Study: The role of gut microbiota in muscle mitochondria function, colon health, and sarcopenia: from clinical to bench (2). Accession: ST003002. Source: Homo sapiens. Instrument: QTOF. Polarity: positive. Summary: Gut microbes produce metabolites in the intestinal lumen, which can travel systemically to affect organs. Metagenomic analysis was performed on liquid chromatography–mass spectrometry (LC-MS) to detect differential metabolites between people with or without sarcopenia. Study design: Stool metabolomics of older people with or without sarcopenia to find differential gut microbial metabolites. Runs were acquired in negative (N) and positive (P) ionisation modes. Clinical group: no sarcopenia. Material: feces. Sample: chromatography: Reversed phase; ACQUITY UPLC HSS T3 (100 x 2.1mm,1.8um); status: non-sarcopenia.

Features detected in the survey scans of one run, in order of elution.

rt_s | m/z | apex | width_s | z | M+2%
17 | 959.959 | 3.3e2 | 6 | - | -
21 | 158.964 | 3.1e2 | 6 | - | -
21 | 107.967 | 2.7e2 | 4 | - | -
22 | 959.961 | 2.6e2 | 3 | - | -
28 | 130.160 | 3.1e2 | 15 | - | -
29 | 158.964 | 3.0e2 | 6 | - | -
31 | 959.960 | 2.6e2 | 7 | - | -
41 | 327.903 | 8.5e2 | 2 | - | -
42 | 515.006 | 6.8e2 | 2 | - | -
42 | 384.947 | 6.4e2 | 2 | - | -
42 | 564.927 | 9.5e2 | 2 | - | -
42 | 742.906 | 9.3e2 | 2 | - | -
42 | 808.935 | 7.2e2 | 2 | - | -
42 | 676.878 | 6.5e2 | 2 | - | -
42 | 792.961 | 5.0e2 | 2 | - | -
42 | 387.030 | 3.8e2 | 3 | - | -
43 | 414.896 | 9.5e2 | 2 | - | -
43 | 220.942 | 8.3e2 | 2 | - | -
43 | 332.893 | 8.3e2 | 2 | - | -
43 | 400.921 | 6.0e2 | 2 | - | -
43 | 236.916 | 3.2e2 | 2 | - | -
44 | 180.894 | 6.9e2 | 4 | - | -
44 | 212.842 | 6.4e2 | 2 | - | -
44 | 165.967 | 8.9e2 | 3 | - | -
45 | 146.165 | 5.1e2 | 2 | - | -
45 | 96.922 | 5.6e2 | 2 | - | -
46 | 381.079 | 4.5e2 | 5 | - | -
46 | 182.015 | 4.7e2 | 2 | - | -
47 | 480.925 | 5.6e2 | 2 | - | -
47 | 316.919 | 9.5e2 | 2 | - | -
48 | 134.118 | 4.9e2 | 5 | - | -
48 | 301.152 | 7.4e2 | 2 | - | -
48 | 107.127 | 5.8e2 | 2 | - | -
49 | 287.244 | 3.6e2 | 2 | - | -
49 | 162.050 | 9.1e2 | 3 | - | -
49 | 184.056 | 5.6e2 | 2 | - | -
50 | 145.133 | 6.3e2 | 3 | - | -
50 | 56.050 | 6.3e2 | 3 | - | -
50 | 141.066 | 5.8e2 | 2 | - | -
50 | 116.071 | 5.6e2 | 2 | - | -
50 | 70.065 | 4.7e2 | 2 | - | -
50 | 102.057 | 4.4e2 | 2 | - | -
52 | 295.187 | 9.1e2 | 3 | - | -
52 | 363.068 | 7.8e2 | 4 | - | -
52 | 347.094 | 6.0e2 | 3 | - | -
52 | 84.045 | 3.4e2 | 6 | - | -
53 | 333.017 | 7.0e2 | 6 | - | -
53 | 412.993 | 6.6e2 | 4 | - | -
53 | 334.978 | 6.5e2 | 2 | - | -
53 | 397.014 | 5.1e2 | 2 | - | -
53 | 116.977 | 4.7e2 | 4 | - | -
53 | 256.964 | 4.5e2 | 3 | - | -
53 | 243.016 | 3.8e2 | 3 | - | -
54 | 104.993 | 7.6e2 | 5 | - | -
54 | 121.502 | 6.4e2 | 5 | - | -
54 | 146.165 | 6.3e2 | 3 | - | -
54 | 137.046 | 4.5e2 | 7 | - | -
54 | 98.496 | 5.8e2 | 5 | - | -
54 | 274.966 | 4.4e2 | 3 | - | -
54 | 137.503 | 4.0e2 | 4 | - | -
54 | 175.118 | 3.3e2 | 7 | - | -
55 | 182.081 | 3.8e2 | 5 | - | -
55 | 178.985 | 7.9e2 | 6 | - | -
55 | 171.149 | 5.8e2 | 3 | - | -
56 | 98.993 | 9.3e2 | 6 | - | -
56 | 137.071 | 9.0e2 | 3 | - | -
56 | 116.093 | 8.7e2 | 2 | - | -
56 | 82.495 | 8.4e2 | 6 | - | -
56 | 145.988 | 5.4e2 | 6 | - | -
56 | 129.514 | 4.7e2 | 4 | - | -
56 | 130.012 | 4.5e2 | 5 | - | -
56 | 308.974 | 3.4e2 | 5 | - | -
56 | 196.957 | 3.1e2 | 4 | - | -
56 | 194.962 | 9.7e2 | 5 | - | -
56 | 329.988 | 7.9e2 | 5 | - | -
56 | 152.022 | 7.8e2 | 3 | - | -
56 | 138.000 | 6.9e2 | 6 | - | -
56 | 124.040 | 6.5e2 | 3 | - | -
56 | 65.994 | 6.5e2 | 6 | - | -
56 | 51.477 | 5.7e2 | 5 | - | -
56 | 179.964 | 5.7e2 | 4 | - | -
56 | 230.959 | 4.5e2 | 5 | - | -
56 | 91.005 | 3.9e2 | 5 | - | -
56 | 91.481 | 3.0e2 | 4 | - | -
57 | 76.076 | 9.1e2 | 2 | - | -
57 | 144.988 | 8.2e2 | 5 | - | -
57 | 209.964 | 5.7e2 | 4 | - | -
57 | 255.963 | 3.5e2 | 4 | - | -
57 | 138.055 | 4.5e2 | 2 | - | -
57 | 150.951 | 3.8e2 | 2 | - | -
57 | 82.066 | 9.3e2 | 2 | - | -
57 | 61.011 | 9.0e2 | 6 | - | -
57 | 270.976 | 4.9e2 | 5 | - | -
59 | 514.303 | 3.3e2 | 2 | - | -
59 | 259.209 | 3.7e2 | 5 | - | -
60 | 306.090 | 7.8e2 | 3 | - | -
60 | 310.126 | 7.8e2 | 2 | - | -
60 | 141.066 | 4.9e2 | 4 | - | -
60 | 96.057 | 3.7e2 | 2 | - | -
60 | 123.055 | 2.9e2 | 5 | - | -
60 | 146.155 | 9.8e2 | 2 | - | -
61 | 123.092 | 4.6e2 | 2 | - | -
62 | 149.107 | 6.3e2 | 3 | - | -
62 | 104.993 | 4.0e2 | 5 | - | -
62 | 128.107 | 6.9e2 | 2 | - | -
62 | 82.495 | 5.6e2 | 5 | - | -
63 | 90.007 | 9.5e2 | 6 | - | -
63 | 105.982 | 7.6e2 | 5 | - | -
63 | 144.988 | 6.0e2 | 4 | - | -
63 | 194.962 | 4.8e2 | 4 | - | -
63 | 270.975 | 4.3e2 | 4 | - | -
63 | 121.502 | 3.7e2 | 3 | - | -
63 | 150.951 | 3.3e2 | 4 | - | -
63 | 98.993 | 5.0e2 | 6 | - | -
63 | 333.017 | 4.4e2 | 4 | - | -
64 | 65.994 | 6.1e2 | 7 | - | -
64 | 145.987 | 2.8e2 | 2 | - | -
64 | 139.050 | 7.0e2 | 3 | - | -
64 | 205.119 | 4.4e2 | 2 | - | -
65 | 112.051 | 5.9e2 | 5 | - | -
65 | 51.477 | 4.3e2 | 5 | - | -
66 | 189.124 | 7.8e2 | 4 | - | -
67 | 102.055 | 6.3e2 | 4 | - | -
67 | 56.050 | 6.3e2 | 2 | - | -
67 | 70.065 | 4.9e2 | 12 | - | -
67 | 200.175 | 4.9e2 | 2 | - | -
67 | 80.050 | 3.3e2 | 2 | - | -
67 | 91.055 | 7.0e2 | 2 | - | -
67 | 119.049 | 5.8e2 | 3 | - | -
67 | 119.035 | 4.4e2 | 2 | - | -
67 | 114.089 | 4.0e2 | 5 | - | -
68 | 233.150 | 9.0e2 | 4 | - | -
68 | 329.084 | 6.7e2 | 4 | - | -
68 | 147.044 | 6.1e2 | 2 | - | -
68 | 347.094 | 4.2e2 | 2 | - | -
68 | 110.035 | 3.8e2 | 2 | - | -
68 | 130.050 | 3.4e2 | 3 | - | -
68 | 84.081 | 4.4e2 | 21 | - | -
68 | 184.119 | 4.0e2 | 3 | - | -
69 | 173.140 | 6.0e2 | 5 | - | -
69 | 104.107 | 5.8e2 | 32 | - | -
69 | 168.114 | 3.5e2 | 4 | - | -
69 | 288.198 | 3.4e2 | 3 | - | -
69 | 258.181 | 9.5e2 | 6 | - | -
69 | 209.964 | 7.8e2 | 9 | - | -
69 | 182.118 | 7.4e2 | 6 | - | -
70 | 84.045 | 4.8e2 | 11 | - | -
70 | 112.953 | 3.7e2 | 2 | - | -
70 | 77.039 | 6.9e2 | 4 | - | -
70 | 261.144 | 5.2e2 | 5 | - | -
70 | 269.111 | 2.9e2 | 2 | - | -
71 | 176.066 | 8.5e2 | 5 | - | -
71 | 268.022 | 4.7e2 | 4 | - | -
71 | 215.139 | 6.3e2 | 8 | - | -
71 | 379.157 | 5.8e2 | 2 | - | -
71 | 248.063 | 5.7e2 | 7 | - | -
71 | 323.048 | 4.5e2 | 2 | - | -
72 | 308.083 | 7.8e2 | 6 | - | -
72 | 233.044 | 6.7e2 | 5 | - | -
72 | 246.042 | 5.9e2 | 4 | - | -
72 | 214.093 | 5.4e2 | 2 | - | -
72 | 154.084 | 3.9e2 | 2 | - | -
73 | 226.155 | 7.1e2 | 3 | - | -
73 | 288.003 | 6.8e2 | 4 | - | -
73 | 355.160 | 3.5e2 | 3 | - | -
73 | 292.101 | 8.1e2 | 4 | - | -
74 | 203.139 | 6.5e2 | 11 | - | -
74 | 233.113 | 6.2e2 | 3 | - | -
74 | 283.057 | 5.7e2 | 2 | - | -
74 | 276.145 | 4.0e2 | 7 | - | -
74 | 202.033 | 5.8e2 | 3 | - | -
74 | 113.994 | 5.4e2 | 4 | - | -
74 | 219.049 | 3.8e2 | 2 | - | -
74 | 141.989 | 3.7e2 | 2 | - | -
74 | 314.004 | 3.2e2 | 2 | - | -
75 | 167.022 | 5.8e2 | 4 | - | -
75 | 221.027 | 5.7e2 | 3 | - | -
75 | 204.124 | 4.8e2 | 5 | - | -
75 | 149.046 | 4.6e2 | 3 | - | -
75 | 217.155 | 4.8e2 | 3 | - | -
76 | 156.978 | 5.1e2 | 42 | - | -
76 | 107.049 | 7.9e2 | 5 | - | -
76 | 251.074 | 6.8e2 | 2 | - | -
76 | 204.008 | 5.6e2 | 3 | - | -
76 | 85.030 | 4.6e2 | 5 | - | -
76 | 257.977 | 3.4e2 | 5 | - | -
77 | 267.057 | 7.7e2 | 3 | - | -
77 | 73.065 | 4.2e2 | 2 | - | -
77 | 218.139 | 3.7e2 | 4 | - | -
77 | 307.043 | 8.6e2 | 4 | - | -
77 | 173.066 | 6.2e2 | 3 | - | -
77 | 147.047 | 6.0e2 | 4 | - | -
77 | 192.018 | 6.0e2 | 3 | - | -
77 | 194.962 | 3.5e2 | 6 | - | -
77 | 148.975 | 2.7e2 | 4 | - | -
78 | 128.107 | 5.3e2 | 12 | - | -
78 | 177.993 | 5.1e2 | 27 | - | -
78 | 110.035 | 3.1e2 | 2 | - | -
79 | 306.081 | 4.9e2 | 3 | - | -
79 | 258.992 | 4.7e2 | 12 | - | -
79 | 159.993 | 2.6e2 | 2 | - | -
79 | 179.964 | 6.6e2 | 22 | - | -
80 | 262.165 | 5.4e2 | 6 | - | -
80 | 247.048 | 4.7e2 | 2 | - | -
80 | 167.056 | 4.1e2 | 2 | - | -
81 | 110.061 | 2.6e2 | 6 | - | -
82 | 142.124 | 3.2e2 | 2 | - | -
82 | 194.963 | 2.9e2 | 6 | - | -
83 | 136.039 | 3.6e2 | 2 | - | -
84 | 128.951 | 3.0e2 | 15 | - | -
84 | 300.144 | 5.2e2 | 12 | - | -
86 | 72.081 | 9.0e2 | 10 | - | -
86 | 239.137 | 3.9e2 | 6 | - | -
86 | 404.191 | 4.0e2 | 3 | - | -
86 | 160.106 | 3.8e2 | 4 | - | -
86 | 154.069 | 2.9e2 | 3 | - | -
87 | 84.045 | 3.7e2 | 6 | - | -
89 | 94.041 | 3.7e2 | 25 | - | -
89 | 105.044 | 4.6e2 | 9 | - | -
89 | 107.967 | 3.0e2 | 8 | - | -
90 | 215.990 | 3.8e2 | 6 | - | -
91 | 136.923 | 5.8e2 | 28 | - | -
91 | 218.925 | 3.8e2 | 11 | - | -
91 | 126.022 | 4.5e2 | 92 | - | -
91 | 182.128 | 3.9e2 | 5 | - | -
92 | 128.106 | 2.6e2 | 3 | - | -
92 | 131.930 | 7.7e2 | 35 | - | -
92 | 205.969 | 7.3e2 | 5 | - | -
92 | 246.995 | 5.9e2 | 3 | - | -
92 | 78.023 | 4.4e2 | 19 | - | -
92 | 283.982 | 3.4e2 | 4 | - | -
93 | 287.972 | 4.1e2 | 3 | - | -
94 | 261.098 | 4.8e2 | 5 | - | -
94 | 100.973 | 3.0e2 | 6 | - | -
94 | 126.999 | 2.9e2 | 15 | - | -
94 | 54.987 | 2.5e2 | 3 | - | -
95 | 245.161 | 9.7e2 | 5 | - | -
95 | 157.974 | 9.4e2 | 39 | - | -
95 | 143.019 | 4.8e2 | 71 | - | -
95 | 212.992 | 3.4e2 | 5 | - | -
95 | 352.221 | 2.6e2 | 2 | - | -
96 | 124.075 | 3.9e2 | 4 | - | -
96 | 267.134 | 3.0e2 | 3 | - | -
96 | 74.932 | 2.9e2 | 8 | - | -
96 | 264.089 | 3.6e2 | 3 | - | -
97 | 122.964 | 3.8e2 | 16 | - | -
97 | 159.993 | 5.2e2 | 24 | - | -
97 | 159.970 | 3.0e2 | 13 | - | -
98 | 153.979 | 4.9e2 | 58 | - | -
98 | 102.969 | 7.9e2 | 40 | - | -
98 | 141.040 | 6.9e2 | 39 | - | -
98 | 289.939 | 5.3e2 | 88 | - | -
98 | 128.951 | 3.9e2 | 12 | - | -
98 | 133.927 | 3.5e2 | 10 | - | -
99 | 311.073 | 3.3e2 | 2 | - | -
99 | 160.096 | 2.7e2 | 3 | - | -
99 | 112.953 | 6.2e2 | 39 | - | -
99 | 125.026 | 5.3e2 | 118 | - | -
99 | 171.981 | 4.6e2 | 42 | - | -
99 | 132.958 | 4.6e2 | 35 | - | -
99 | 151.087 | 3.7e2 | 3 | - | -
99 | 94.041 | 3.5e2 | 10 | - | -
99 | 128.106 | 3.1e2 | 3 | - | -
99 | 140.951 | 2.5e2 | 4 | - | -
100 | 308.133 | 3.4e2 | 3 | - | -
100 | 96.962 | 3.3e2 | 29 | - | -
100 | 198.087 | 6.0e2 | 5 | - | -
100 | 180.088 | 5.9e2 | 3 | - | -
100 | 111.984 | 4.7e2 | 39 | - | -
101 | 175.028 | 7.8e2 | 41 | - | -
101 | 100.944 | 4.0e2 | 33 | - | -
101 | 186.035 | 3.4e2 | 12 | - | -
101 | 87.925 | 3.5e2 | 11 | - | -
101 | 168.982 | 3.2e2 | 4 | - | -
102 | 99.980 | 9.7e2 | 40 | - | -
102 | 113.964 | 8.3e2 | 35 | - | -
102 | 119.035 | 5.9e2 | 3 | - | -
102 | 115.953 | 3.9e2 | 36 | - | -
102 | 272.937 | 3.8e2 | 27 | - | -
102 | 130.050 | 3.3e2 | 5 | - | -
103 | 177.948 | 6.1e2 | 35 | - | -
103 | 122.096 | 5.3e2 | 7 | - | -
103 | 142.954 | 3.8e2 | 26 | - | -
103 | 262.982 | 3.1e2 | 5 | - | -
103 | 143.118 | 6.9e2 | 6 | - | -
103 | 140.093 | 4.4e2 | 2 | - | -
103 | 70.943 | 3.3e2 | 12 | - | -
103 | 127.956 | 3.1e2 | 24 | - | -
104 | 145.007 | 8.4e2 | 39 | - | -
104 | 211.105 | 3.7e2 | 4 | - | -
104 | 217.039 | 9.0e2 | 4 | - | -
104 | 183.076 | 7.7e2 | 4 | - | -
104 | 166.073 | 4.2e2 | 12 | - | -
104 | 187.081 | 3.8e2 | 2 | - | -
104 | 127.074 | 3.6e2 | 2 | - | -
104 | 163.034 | 3.4e2 | 2 | - | -
104 | 61.527 | 3.2e2 | 3 | - | -
105 | 170.003 | 6.2e2 | 4 | - | -
105 | 56.966 | 5.1e2 | 6 | - | -
105 | 70.065 | 4.3e2 | 3 | - | -
105 | 141.005 | 3.6e2 | 22 | - | -
105 | 255.132 | 3.0e2 | 3 | - | -
105 | 206.034 | 4.6e2 | 2 | - | -
105 | 190.988 | 4.3e2 | 20 | - | -
105 | 189.992 | 3.8e2 | 25 | - | -
105 | 69.070 | 3.7e2 | 2 | - | -
106 | 151.061 | 4.1e2 | 3 | - | -
106 | 171.966 | 9.1e2 | 27 | - | -
106 | 250.094 | 8.5e2 | 3 | - | -
106 | 111.044 | 5.4e2 | 13 | - | -
106 | 158.938 | 4.9e2 | 48 | - | -
106 | 195.112 | 3.8e2 | 6 | - | -
106 | 114.091 | 3.5e2 | 4 | - | -
107 | 69.045 | 6.8e2 | 5 | - | -
107 | 308.134 | 6.8e2 | 5 | - | -
107 | 329.062 | 5.5e2 | 2 | - | -
107 | 156.138 | 3.1e2 | 2 | - | -
108 | 177.103 | 3.9e2 | 2 | - | -
108 | 105.045 | 9.6e2 | 4 | - | -
108 | 248.076 | 6.8e2 | 4 | - | -
108 | 188.068 | 6.3e2 | 4 | - | -
108 | 119.073 | 5.9e2 | 3 | - | -
108 | 302.002 | 5.6e2 | 2 | - | -
108 | 279.019 | 5.2e2 | 3 | - | -
108 | 780.296 | 5.0e2 | 2 | - | -
108 | 295.129 | 4.5e2 | 2 | - | -
108 | 215.138 | 4.4e2 | 12 | - | -
108 | 456.186 | 4.2e2 | 2 | - | -
108 | 444.096 | 4.2e2 | 2 | - | -
108 | 289.011 | 3.9e2 | 4 | - | -
108 | 105.069 | 3.5e2 | 3 | - | -
109 | 280.026 | 7.3e2 | 4 | - | -
109 | 286.036 | 6.5e2 | 3 | - | -
109 | 390.653 | 3.5e2 | 3 | - | -
109 | 362.022 | 3.0e2 | 2 | - | -
110 | 209.092 | 4.3e2 | 3 | - | -
110 | 199.107 | 4.2e2 | 2 | - | -
110 | 211.105 | 3.6e2 | 3 | - | -
111 | 331.950 | 4.3e2 | 31 | - | -
111 | 141.006 | 3.4e2 | 6 | - | -
112 | 134.060 | 6.5e2 | 4 | - | -
112 | 167.057 | 5.0e2 | 2 | - | -
112 | 176.070 | 4.9e2 | 8 | - | -
112 | 189.992 | 3.9e2 | 6 | - | -
112 | 236.103 | 3.7e2 | 3 | - | -
112 | 96.962 | 3.3e2 | 4 | - | -
112 | 268.105 | 2.3e2 | 4 | - | -
113 | 154.050 | 6.4e2 | 6 | - | -
113 | 87.925 | 3.5e2 | 6 | - | -
113 | 68.995 | 6.2e2 | 8 | - | -
113 | 337.112 | 4.6e2 | 2 | - | -
113 | 203.058 | 4.5e2 | 3 | - | -
113 | 86.061 | 3.7e2 | 3 | - | -
113 | 262.981 | 3.5e2 | 4 | - | -
113 | 81.034 | 3.0e2 | 3 | - | -
113 | 127.074 | 2.8e2 | 3 | - | -
114 | 249.125 | 4.7e2 | 6 | - | -
114 | 372.150 | 4.7e2 | 2 | - | -
114 | 311.073 | 4.6e2 | 8 | - | -
114 | 70.065 | 4.1e2 | 8 | - | -
114 | 142.954 | 3.5e2 | 6 | - | -
114 | 126.999 | 3.0e2 | 3 | - | -
114 | 281.148 | 7.2e2 | 3 | - | -
114 | 158.118 | 5.5e2 | 2 | - | -
114 | 122.964 | 4.5e2 | 11 | - | -
114 | 136.922 | 4.1e2 | 7 | - | -
114 | 128.951 | 3.3e2 | 4 | - | -
114 | 90.903 | 3.0e2 | 2 | - | -
116 | 250.118 | 3.6e2 | 2 | - | -
116 | 237.124 | 3.3e2 | 3 | - | -
117 | 107.967 | 4.7e2 | 142 | - | -
117 | 235.990 | 3.7e2 | 3 | - | -
117 | 398.141 | 3.3e2 | 2 | - | -
117 | 423.145 | 2.5e2 | 3 | - | -
117 | 203.118 | 9.8e2 | 6 | - | -
117 | 98.536 | 9.4e2 | 4 | - | -
117 | 273.067 | 9.1e2 | 3 | - | -
117 | 348.053 | 9.1e2 | 4 | - | -
117 | 450.152 | 8.1e2 | 2 | - | -
117 | 231.019 | 7.5e2 | 4 | - | -
117 | 356.032 | 5.6e2 | 5 | - | -
117 | 288.032 | 5.3e2 | 4 | - | -
117 | 174.000 | 4.9e2 | 3 | - | -
117 | 374.133 | 4.7e2 | 2 | - | -
117 | 315.084 | 4.6e2 | 2 | - | -
117 | 283.022 | 4.4e2 | 4 | - | -
117 | 351.083 | 4.4e2 | 2 | - | -
117 | 83.050 | 4.2e2 | 6 | - | -
117 | 191.970 | 3.9e2 | 2 | - | -
117 | 218.118 | 3.7e2 | 3 | - | -
117 | 382.089 | 3.7e2 | 2 | - | -
117 | 271.034 | 3.6e2 | 2 | - | -
117 | 403.971 | 3.6e2 | 2 | - | -
117 | 158.140 | 3.5e2 | 3 | - | -
117 | 153.995 | 3.0e2 | 2 | - | -
118 | 72.045 | 9.7e2 | 5 | - | -
118 | 221.126 | 8.1e2 | 4 | - | -
118 | 431.018 | 7.8e2 | 3 | - | -
118 | 55.055 | 7.8e2 | 5 | - | -
118 | 189.972 | 6.2e2 | 4 | - | -
